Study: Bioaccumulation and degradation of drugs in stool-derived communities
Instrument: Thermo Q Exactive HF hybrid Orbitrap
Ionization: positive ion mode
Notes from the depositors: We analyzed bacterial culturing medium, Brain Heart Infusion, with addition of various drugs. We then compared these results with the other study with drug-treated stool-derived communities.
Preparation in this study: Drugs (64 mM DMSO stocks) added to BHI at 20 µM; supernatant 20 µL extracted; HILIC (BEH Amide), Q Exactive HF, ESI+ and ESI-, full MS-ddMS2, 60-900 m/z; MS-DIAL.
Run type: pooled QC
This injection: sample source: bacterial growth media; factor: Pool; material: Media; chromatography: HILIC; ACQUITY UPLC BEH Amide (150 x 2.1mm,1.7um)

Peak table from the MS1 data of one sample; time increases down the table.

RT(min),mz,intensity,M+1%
0.88,751.3073,3.7e5,-
0.88,224.1029,3.3e5,-
0.88,594.1428,3.2e5,-
0.89,524.1804,1.2e6,24
0.89,127.0504,6.8e5,-
0.89,141.1023,6.3e5,-
0.89,233.1033,6.2e5,-
0.89,274.1187,6.2e5,-
0.89,171.0765,3.4e5,-
0.90,239.1178,1.1e6,-
0.90,470.2614,1.0e6,26
0.90,177.1387,6.7e5,-
0.90,539.2394,3.3e5,-
0.90,114.0552,2.5e6,-
0.90,131.0817,1.7e6,-
0.90,232.0702,7.8e5,-
0.90,379.1068,6.2e5,-
0.90,85.0585,5.6e5,-
0.90,214.1268,5.5e5,-
0.90,125.1075,5.0e5,-
0.90,375.0674,4.6e5,-
0.90,85.0601,4.0e5,-
0.90,491.2588,3.8e5,-
0.90,469.2775,3.3e5,-
0.90,68.7831,3.1e5,-
0.91,61.0402,4.4e6,-
0.91,230.0731,2.2e6,-
0.91,183.0952,2.1e6,-
0.91,749.4879,1.5e6,35
0.91,202.0418,1.3e6,-
0.91,138.0692,7.5e5,-
0.91,167.0733,5.7e5,-
0.91,204.0390,4.0e5,-
0.91,68.7820,3.6e5,-
0.91,284.1007,3.3e5,-
0.91,72.7807,3.1e5,-
0.92,338.0798,2.5e6,16
0.92,245.0919,7.3e5,-
0.92,539.1799,6.7e5,-
0.92,538.1962,4.6e5,-
0.92,170.6228,3.5e5,-
0.92,60.0450,2.8e6,-
0.92,282.1197,1.6e6,14
0.93,201.9910,1.2e6,-
0.93,202.1227,6.2e5,-
0.93,238.1187,6.2e5,-
0.93,193.0879,5.1e5,-
0.93,192.0879,5.0e5,-
0.93,168.0657,4.7e5,-
0.93,223.1806,4.2e5,-
0.93,149.0234,4.0e5,-
0.93,266.0516,3.8e5,-
0.93,205.0903,3.4e5,-
0.93,216.0768,3.3e5,-
0.94,261.1270,3.4e6,11
0.94,116.0708,3.0e6,-
0.94,263.0341,2.2e6,8
0.94,118.0654,1.8e6,-
0.94,238.1338,1.5e6,-
0.94,210.1145,1.4e6,-
0.94,249.1347,9.5e5,-
0.94,342.0749,6.3e5,-
0.94,105.0702,5.5e5,-
0.94,328.1770,4.7e5,-
0.94,160.9644,4.3e5,-
0.94,65.0496,4.2e5,-
0.94,97.0764,4.0e5,-
0.94,144.0809,3.8e5,-
0.94,249.1445,3.7e5,-
0.94,487.2586,3.6e5,-
0.94,388.2609,3.6e5,-
0.94,337.0960,3.5e5,-
0.94,226.0686,8.7e5,-
0.94,516.1644,5.0e5,-
0.94,209.1181,3.7e5,-
0.95,204.0868,3.2e6,-
0.95,183.0916,3.0e6,-
0.95,182.0813,2.1e6,12
0.95,274.0122,5.3e5,-
0.95,175.1230,4.0e5,-
0.95,400.0801,3.1e5,-
0.96,242.1001,2.7e6,10
0.96,315.0638,1.2e6,-
0.96,202.1074,6.6e5,-
0.96,215.0698,5.0e5,-
0.96,493.1481,4.8e5,-
0.96,283.1088,3.3e5,-
0.97,204.1231,2.9e6,10
0.97,294.1183,2.2e6,14
0.97,515.1801,7.8e5,-
0.97,223.1442,6.8e5,-
0.97,485.2767,4.4e5,-
0.97,200.1395,3.7e5,-
0.97,61.0402,3.2e6,-
0.97,158.1177,9.4e5,-
0.97,129.0660,7.0e5,-
0.97,483.2928,4.8e5,-
0.98,213.9798,3.4e6,-
0.98,85.0401,1.1e6,-
0.98,265.0007,9.9e5,-
0.98,60.5369,6.5e5,-
0.98,151.0424,6.1e5,-
0.98,227.0584,5.9e5,-
0.98,505.2749,5.2e5,-
0.98,233.0591,5.0e5,-
0.98,306.0272,4.6e5,-
0.98,164.0706,4.5e5,-
0.98,184.0166,4.5e5,-
0.98,100.0396,4.4e5,-
0.98,162.0762,4.3e5,-
0.98,75.0360,3.8e5,-
0.98,165.1024,3.5e5,-
0.98,473.2611,3.3e5,-
0.98,313.1759,3.3e5,-
0.98,537.2121,3.3e5,-
0.98,267.0012,3.3e5,-
0.99,243.1484,3.4e6,-
0.99,190.1074,2.3e6,-
0.99,197.1286,2.2e6,14
0.99,209.1649,1.3e6,-
0.99,231.9904,1.0e6,-
0.99,205.0642,8.7e5,-
0.99,103.1314,8.6e5,-
0.99,249.1235,7.9e5,-
0.99,163.0866,6.6e5,-
0.99,269.1497,6.4e5,-
0.99,455.1226,6.2e5,-
0.99,174.0762,5.1e5,-
0.99,273.0169,4.9e5,-
0.99,133.0319,4.9e5,-
0.99,60.5378,4.7e5,-
0.99,228.1235,4.7e5,-
0.99,92.5437,4.1e5,-
0.99,268.1180,4.0e5,-
0.99,164.0741,3.8e5,-
0.99,253.0111,3.7e5,-
0.99,299.1410,3.4e5,-
0.99,267.1338,3.3e5,-
0.99,92.5454,3.2e5,-
0.99,356.2181,3.1e6,18
0.99,154.9903,1.9e6,-
0.99,398.0647,1.6e6,24
0.99,331.2061,1.4e6,-
0.99,414.0959,1.2e6,20
0.99,280.1060,8.4e5,-
0.99,413.1119,7.1e5,-
0.99,371.0538,7.0e5,-
0.99,401.2760,3.1e5,-
1.00,287.2078,1.9e6,-
1.00,226.1267,1.2e6,-
1.00,433.2423,1.1e6,27
1.00,200.0919,9.0e5,-
1.00,386.0646,8.3e5,-
1.00,470.1696,6.3e5,-
1.00,154.1591,4.5e5,-
1.00,373.2446,4.5e5,-
1.00,144.1384,4.0e5,-
1.00,265.1180,4.0e5,-
1.01,357.0381,2.0e6,15
1.01,257.1497,1.6e6,-
1.01,448.1553,1.4e6,31
1.01,291.9937,9.3e5,-
1.01,157.0972,8.2e5,-
1.01,173.0922,5.2e5,-
1.01,250.9672,5.1e5,-
1.01,345.0381,5.1e5,-
1.01,413.2664,5.0e5,-
1.01,431.9314,4.3e5,-
1.01,107.0607,3.5e5,-
1.01,129.1024,1.6e6,-
1.01,144.0656,5.2e5,-
1.01,280.0380,3.2e5,-
1.03,169.0795,1.7e6,-
1.03,259.1077,1.3e6,17
1.03,231.1340,1.0e6,-
1.03,298.1162,8.9e5,-
1.03,224.1183,8.6e5,-
1.03,352.1845,8.0e5,-
1.03,326.0436,4.6e5,-
1.03,110.0203,3.0e6,-
1.03,277.1186,1.2e6,18
1.03,184.0969,7.9e5,-
1.03,345.1662,7.8e5,-
1.03,199.0869,5.1e5,-
1.03,372.0644,3.9e5,-
1.03,283.1289,3.1e5,-
1.04,140.0707,1.7e6,-
1.04,146.1176,1.5e6,-
1.04,456.3182,1.0e6,-
1.04,449.2372,7.9e5,22
1.04,265.1912,7.0e5,25
1.04,228.0867,6.0e5,-
1.04,274.1763,5.2e5,-
1.04,223.1078,4.2e5,-
1.04,375.2606,4.0e5,-
1.04,472.3134,3.8e5,-
1.04,243.1129,3.1e5,-
1.05,234.0188,3.3e6,10
1.05,139.0503,1.0e6,-
1.05,188.0918,7.7e5,-
